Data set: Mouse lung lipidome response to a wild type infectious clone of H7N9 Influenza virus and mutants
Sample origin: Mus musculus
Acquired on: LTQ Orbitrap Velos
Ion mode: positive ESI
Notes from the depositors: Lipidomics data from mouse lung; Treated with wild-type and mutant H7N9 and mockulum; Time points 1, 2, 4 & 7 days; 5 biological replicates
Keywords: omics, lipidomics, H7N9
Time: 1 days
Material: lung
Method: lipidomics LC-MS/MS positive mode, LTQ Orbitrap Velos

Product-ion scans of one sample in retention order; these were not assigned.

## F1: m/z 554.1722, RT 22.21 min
| m/z | rel. int. |
|---|---|
| 537.439 | 999 |
| 509.388 | 388 |
| 371.121 | 235 |
| 536.479 | 201 |
| 491.376 | 197 |
| 535.466 | 137 |
| 508.521 | 60 |
| 473.468 | 46 |
| 519.131 | 41 |
| 496.406 | 39 |
| 538.161 | 37 |
| 492.476 | 35 |
| 493.598 | 33 |
| 494.420 | 33 |
| 297.198 | 33 |
| 437.243 | 32 |
| 490.593 | 30 |
| 463.519 | 27 |

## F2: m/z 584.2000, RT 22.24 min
| m/z | rel. int. |
|---|---|
| 373.086 | 999 |
| 371.102 | 331 |
| 372.105 | 277 |
| 521.179 | 162 |
| 357.059 | 45 |
| 223.016 | 36 |
| 225.031 | 26 |
| 539.161 | 23 |
| 355.153 | 21 |
| 447.140 | 16 |
| 224.020 | 13 |
| 356.032 | 12 |
| 567.451 | 11 |

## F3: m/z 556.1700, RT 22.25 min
| m/z | rel. int. |
|---|---|
| 538.505 | 999 |
| 539.500 | 342 |
| 493.541 | 297 |
| 373.116 | 234 |
| 371.226 | 216 |
| 511.591 | 200 |
| 510.847 | 173 |
| 496.522 | 139 |
| 537.692 | 135 |
| 475.335 | 130 |
| 381.266 | 125 |
| 255.137 | 82 |
| 457.527 | 80 |
| 482.420 | 76 |
| 521.308 | 67 |
| 311.317 | 65 |
| 371.985 | 58 |
| 451.496 | 57 |

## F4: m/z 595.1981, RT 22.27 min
| m/z | rel. int. |
|---|---|
| 577.409 | 999 |
| 535.490 | 459 |
| 537.490 | 349 |
| 576.589 | 341 |
| 454.340 | 192 |
| 550.425 | 174 |
| 579.141 | 171 |
| 549.302 | 149 |
| 194.953 | 140 |
| 465.343 | 139 |
| 488.021 | 138 |
| 578.496 | 129 |
| 519.399 | 124 |
| 457.298 | 123 |
| 266.144 | 122 |
| 563.247 | 117 |
| 532.406 | 114 |
| 449.361 | 114 |

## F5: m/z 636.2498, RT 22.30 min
| m/z | rel. int. |
|---|---|
| 371.045 | 999 |
| 618.464 | 546 |
| 591.343 | 505 |
| 617.691 | 430 |
| 353.226 | 327 |
| 524.493 | 327 |
| 184.018 | 227 |
| 579.248 | 198 |
| 519.136 | 136 |
| 619.442 | 121 |
| 580.250 | 98 |
| 573.452 | 96 |
| 305.286 | 95 |
| 577.850 | 94 |
| 495.410 | 85 |
| 537.500 | 74 |
| 576.533 | 70 |
| 592.307 | 68 |

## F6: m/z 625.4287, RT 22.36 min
| m/z | rel. int. |
|---|---|
| 219.160 | 999 |
| 607.472 | 526 |
| 567.468 | 308 |
| 440.373 | 291 |
| 562.512 | 288 |
| 608.312 | 285 |
| 339.332 | 212 |
| 565.432 | 197 |
| 579.627 | 166 |
| 580.562 | 165 |
| 606.732 | 162 |
| 431.215 | 131 |
| 484.496 | 128 |
| 195.121 | 119 |
| 549.311 | 115 |
| 481.350 | 104 |
| 451.461 | 104 |
| 221.121 | 94 |

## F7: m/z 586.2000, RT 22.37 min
| m/z | rel. int. |
|---|---|
| 373.104 | 999 |
| 375.048 | 933 |
| 374.086 | 502 |
| 523.092 | 291 |
| 372.166 | 183 |
| 371.132 | 89 |
| 225.062 | 57 |
| 375.775 | 54 |
| 357.096 | 49 |
| 359.163 | 41 |
| 541.308 | 34 |
| 358.172 | 25 |
| 568.231 | 23 |
| 223.057 | 22 |
| 540.625 | 22 |
| 449.175 | 20 |
| 569.368 | 19 |
| 507.168 | 19 |

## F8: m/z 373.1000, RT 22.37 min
| m/z | rel. int. |
|---|---|
| 287.005 | 999 |
| 357.065 | 766 |
| 285.008 | 266 |
| 286.008 | 172 |
| 268.995 | 167 |
| 283.262 | 142 |
| 106.086 | 70 |
| 301.055 | 56 |
| 341.036 | 35 |
| 283.047 | 35 |
| 270.976 | 34 |
| 133.938 | 30 |
| 149.044 | 30 |
| 197.041 | 29 |
| 266.998 | 28 |
| 267.995 | 23 |
| 244.762 | 20 |
| 327.726 | 19 |

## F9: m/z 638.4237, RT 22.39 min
| m/z | rel. int. |
|---|---|
| 100.112 | 999 |
| 582.242 | 920 |
| 526.179 | 283 |
| 184.071 | 120 |
| 525.179 | 98 |
| 581.237 | 96 |
| 393.083 | 90 |
| 101.115 | 85 |
| 394.090 | 78 |
| 503.168 | 47 |
| 292.188 | 43 |
| 286.287 | 40 |
| 480.161 | 40 |
| 496.526 | 38 |
| 427.258 | 37 |
| 618.931 | 37 |
| 250.130 | 36 |
| 423.401 | 35 |

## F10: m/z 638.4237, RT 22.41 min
| m/z | rel. int. |
|---|---|
| 582.264 | 999 |
| 581.430 | 181 |
| 620.570 | 133 |
| 497.467 | 83 |
| 593.500 | 81 |
| 583.250 | 50 |
| 575.534 | 39 |
| 453.442 | 37 |
| 525.301 | 29 |
| 372.218 | 29 |
| 373.182 | 27 |
| 619.793 | 25 |
| 526.277 | 24 |
| 580.561 | 21 |
| 540.443 | 21 |
| 557.635 | 18 |
| 520.641 | 17 |
| 521.362 | 16 |

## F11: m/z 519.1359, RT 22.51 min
| m/z | rel. int. |
|---|---|
| 503.092 | 999 |
| 281.001 | 605 |
| 501.428 | 133 |
| 459.347 | 52 |
| 500.382 | 49 |
| 456.364 | 38 |
| 455.373 | 37 |
| 461.389 | 32 |
| 474.394 | 28 |
| 414.969 | 28 |
| 299.098 | 25 |
| 458.545 | 22 |
| 477.303 | 22 |
| 473.417 | 22 |
| 460.375 | 20 |
| 445.414 | 20 |
| 503.851 | 19 |
| 449.206 | 15 |

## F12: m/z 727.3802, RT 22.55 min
| m/z | rel. int. |
|---|---|
| 669.647 | 999 |
| 629.615 | 424 |
| 709.702 | 220 |
| 667.669 | 170 |
| 668.715 | 126 |
| 691.535 | 115 |
| 709.024 | 82 |
| 664.781 | 74 |
| 607.707 | 65 |
| 670.621 | 53 |
| 653.629 | 49 |
| 521.772 | 49 |
| 683.656 | 47 |
| 646.515 | 47 |
| 628.774 | 47 |
| 696.177 | 41 |
| 684.674 | 39 |
| 699.540 | 38 |

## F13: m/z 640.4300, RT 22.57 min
| m/z | rel. int. |
|---|---|
| 577.442 | 999 |
| 622.285 | 921 |
| 595.433 | 813 |
| 584.308 | 531 |
| 455.411 | 521 |
| 640.435 | 459 |
| 623.457 | 345 |
| 559.591 | 275 |
| 582.341 | 201 |
| 549.517 | 180 |
| 390.302 | 171 |
| 585.223 | 153 |
| 594.247 | 145 |
| 499.541 | 140 |
| 364.243 | 135 |
| 541.463 | 131 |
| 341.277 | 129 |
| 581.344 | 124 |

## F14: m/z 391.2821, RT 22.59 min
| m/z | rel. int. |
|---|---|
| 148.963 | 999 |
| 279.161 | 950 |
| 113.082 | 338 |
| 167.015 | 200 |
| 261.156 | 163 |
| 373.387 | 122 |
| 374.233 | 31 |
| 346.232 | 21 |
| 195.199 | 16 |
| 347.384 | 14 |
| 355.344 | 13 |
| 359.336 | 13 |
| 333.186 | 12 |
| 280.073 | 12 |
| 123.105 | 11 |
| 293.218 | 11 |

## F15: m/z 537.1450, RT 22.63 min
| m/z | rel. int. |
|---|---|
| 184.072 | 999 |
| 419.850 | 878 |
| 478.863 | 499 |
| 149.044 | 356 |
| 322.913 | 343 |
| 301.057 | 311 |
| 299.060 | 299 |
| 283.047 | 274 |
| 281.050 | 262 |
| 104.106 | 245 |
| 417.032 | 230 |
| 360.838 | 228 |
| 304.902 | 225 |
| 300.061 | 137 |
| 346.972 | 124 |
| 263.900 | 114 |
| 282.049 | 114 |
| 151.041 | 97 |

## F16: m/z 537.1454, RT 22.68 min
| m/z | rel. int. |
|---|---|
| 419.850 | 999 |
| 300.060 | 961 |
| 478.863 | 899 |
| 149.044 | 888 |
| 299.060 | 848 |
| 282.050 | 818 |
| 281.050 | 679 |
| 416.035 | 666 |
| 322.914 | 375 |
| 345.974 | 284 |
| 304.903 | 263 |
| 360.837 | 195 |
| 167.054 | 180 |
| 360.027 | 148 |
| 415.035 | 146 |
| 344.975 | 130 |
| 453.855 | 126 |
| 150.043 | 98 |

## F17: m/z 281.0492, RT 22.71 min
| m/z | rel. int. |
|---|---|
| 281.050 | 999 |
| 265.018 | 120 |
| 266.997 | 26 |
| 109.101 | 8 |
| 95.085 | 7 |

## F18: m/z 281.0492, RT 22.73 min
| m/z | rel. int. |
|---|---|
| 263.190 | 999 |
| 221.126 | 719 |
| 245.150 | 224 |
| 264.168 | 198 |
| 207.131 | 108 |
| 239.201 | 72 |
| 235.275 | 66 |
| 151.085 | 50 |
| 253.189 | 45 |
| 155.027 | 45 |
| 165.152 | 42 |
| 149.032 | 42 |
| 123.142 | 38 |
| 139.053 | 38 |
| 222.141 | 37 |
| 141.180 | 37 |
| 125.146 | 35 |
| 223.164 | 30 |

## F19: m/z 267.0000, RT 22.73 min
| m/z | rel. int. |
|---|---|
| 266.997 | 999 |
| 98.983 | 11 |
| 250.965 | 11 |
| 249.182 | 10 |
| 169.085 | 6 |
| 123.079 | 6 |
| 251.974 | 5 |
| 95.085 | 5 |

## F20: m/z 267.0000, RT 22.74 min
| m/z | rel. int. |
|---|---|
| 249.199 | 999 |
| 248.280 | 280 |
| 231.218 | 225 |
| 211.099 | 169 |
| 221.132 | 142 |
| 209.138 | 138 |
| 169.103 | 135 |
| 207.252 | 97 |
| 155.056 | 97 |
| 225.163 | 93 |
| 123.051 | 80 |
| 250.162 | 57 |
| 239.193 | 54 |
| 193.170 | 54 |
| 99.066 | 51 |
| 189.186 | 42 |
| 179.183 | 42 |
| 109.138 | 41 |

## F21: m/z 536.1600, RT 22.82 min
| m/z | rel. int. |
|---|---|
| 299.060 | 999 |
| 281.050 | 785 |
| 149.044 | 572 |
| 415.034 | 480 |
| 344.974 | 225 |
| 167.054 | 138 |
| 359.027 | 133 |
| 221.083 | 119 |
| 341.016 | 115 |
| 223.062 | 101 |
| 239.093 | 80 |
| 326.963 | 71 |
| 476.867 | 68 |
| 417.854 | 59 |
| 100.112 | 43 |
| 147.065 | 41 |
| 225.041 | 35 |
| 503.103 | 26 |

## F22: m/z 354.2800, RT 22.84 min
| m/z | rel. int. |
|---|---|
| 103.052 | 999 |
| 175.087 | 769 |
| 266.956 | 572 |
| 337.205 | 365 |
| 336.275 | 122 |
| 285.073 | 42 |
| 309.216 | 41 |
| 295.280 | 40 |
| 267.782 | 31 |
| 339.136 | 24 |
| 313.241 | 22 |
| 335.345 | 20 |
| 319.297 | 14 |
| 269.015 | 13 |
| 119.140 | 13 |
| 294.210 | 13 |

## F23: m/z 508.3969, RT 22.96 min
| m/z | rel. int. |
|---|---|
| 445.334 | 999 |
| 307.144 | 386 |
| 463.278 | 329 |
| 490.386 | 152 |
| 367.332 | 51 |
| 289.066 | 31 |
| 491.448 | 25 |
| 444.017 | 22 |
| 141.036 | 20 |
| 305.229 | 19 |
| 421.204 | 17 |
| 448.405 | 16 |
| 167.057 | 15 |
| 447.021 | 11 |
| 149.011 | 11 |

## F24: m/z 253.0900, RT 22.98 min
| m/z | rel. int. |
|---|---|
| 235.206 | 999 |
| 211.025 | 607 |
| 195.070 | 365 |
| 217.182 | 252 |
| 193.130 | 235 |
| 197.085 | 116 |
| 207.247 | 110 |
| 225.201 | 76 |
| 169.101 | 71 |
| 151.064 | 66 |
| 141.141 | 58 |
| 175.152 | 49 |
| 208.814 | 43 |
| 183.108 | 41 |
| 177.043 | 39 |
| 123.059 | 38 |
| 113.112 | 37 |
| 236.168 | 34 |

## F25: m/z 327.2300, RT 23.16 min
| m/z | rel. int. |
|---|---|
| 250.964 | 999 |
| 309.300 | 198 |
| 327.229 | 197 |
| 174.976 | 146 |
| 267.243 | 79 |
| 253.077 | 67 |
| 310.290 | 55 |
| 284.310 | 53 |
| 251.721 | 45 |
| 197.091 | 43 |
| 285.169 | 41 |
| 291.288 | 37 |
| 123.126 | 29 |
| 295.368 | 26 |
| 281.278 | 24 |
| 308.213 | 21 |
| 137.138 | 21 |
| 282.325 | 19 |

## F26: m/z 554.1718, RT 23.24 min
| m/z | rel. int. |
|---|---|
| 509.499 | 999 |
| 491.382 | 689 |
| 536.387 | 474 |
| 537.493 | 445 |
| 473.391 | 221 |
| 508.412 | 178 |
| 510.507 | 153 |
| 535.565 | 121 |
| 494.467 | 120 |
| 283.243 | 115 |
| 496.347 | 98 |
| 519.432 | 88 |
| 517.591 | 66 |
| 413.341 | 60 |
| 436.325 | 60 |
| 227.055 | 57 |
| 431.490 | 48 |
| 463.403 | 47 |

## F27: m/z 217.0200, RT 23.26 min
| m/z | rel. int. |
|---|---|
| 199.044 | 999 |
| 175.918 | 454 |
| 173.155 | 393 |
| 157.071 | 353 |
| 155.112 | 306 |
| 158.012 | 225 |
| 174.929 | 136 |
| 172.109 | 96 |
| 129.122 | 80 |
| 199.958 | 72 |
| 185.123 | 67 |
| 159.016 | 59 |
| 161.082 | 55 |
| 111.048 | 52 |
| 133.117 | 50 |
| 121.163 | 44 |
| 181.117 | 40 |
| 177.002 | 38 |

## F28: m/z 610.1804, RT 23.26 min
| m/z | rel. int. |
|---|---|
| 285.008 | 999 |
| 355.068 | 975 |
| 221.083 | 558 |
| 149.044 | 466 |
| 299.060 | 447 |
| 281.049 | 331 |
| 239.093 | 275 |
| 400.982 | 240 |
| 266.997 | 195 |
| 418.993 | 164 |
| 344.974 | 158 |
| 184.072 | 120 |
| 167.055 | 113 |
| 225.041 | 73 |
| 415.035 | 72 |
| 268.976 | 54 |
| 326.964 | 47 |
| 100.112 | 40 |

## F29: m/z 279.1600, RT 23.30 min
| m/z | rel. int. |
|---|---|
| 205.002 | 999 |
| 261.158 | 560 |
| 149.022 | 215 |
| 243.148 | 123 |
| 219.148 | 69 |
| 233.233 | 65 |
| 167.132 | 60 |
| 237.162 | 52 |
| 221.183 | 47 |
| 151.173 | 47 |
| 251.212 | 41 |
| 195.176 | 39 |
| 223.129 | 37 |
| 163.083 | 36 |
| 136.951 | 32 |
| 235.267 | 29 |
| 123.140 | 29 |
| 209.120 | 28 |

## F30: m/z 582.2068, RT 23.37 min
| m/z | rel. int. |
|---|---|
| 371.087 | 999 |
| 519.285 | 228 |
| 526.226 | 143 |
| 537.429 | 95 |
| 564.416 | 85 |
| 222.998 | 62 |
| 354.956 | 61 |
| 525.239 | 48 |
| 565.470 | 46 |
| 447.263 | 31 |
| 371.904 | 29 |
| 536.257 | 23 |
| 518.494 | 22 |
| 501.596 | 22 |
| 445.172 | 21 |
| 297.104 | 20 |
| 563.635 | 20 |
| 524.331 | 18 |
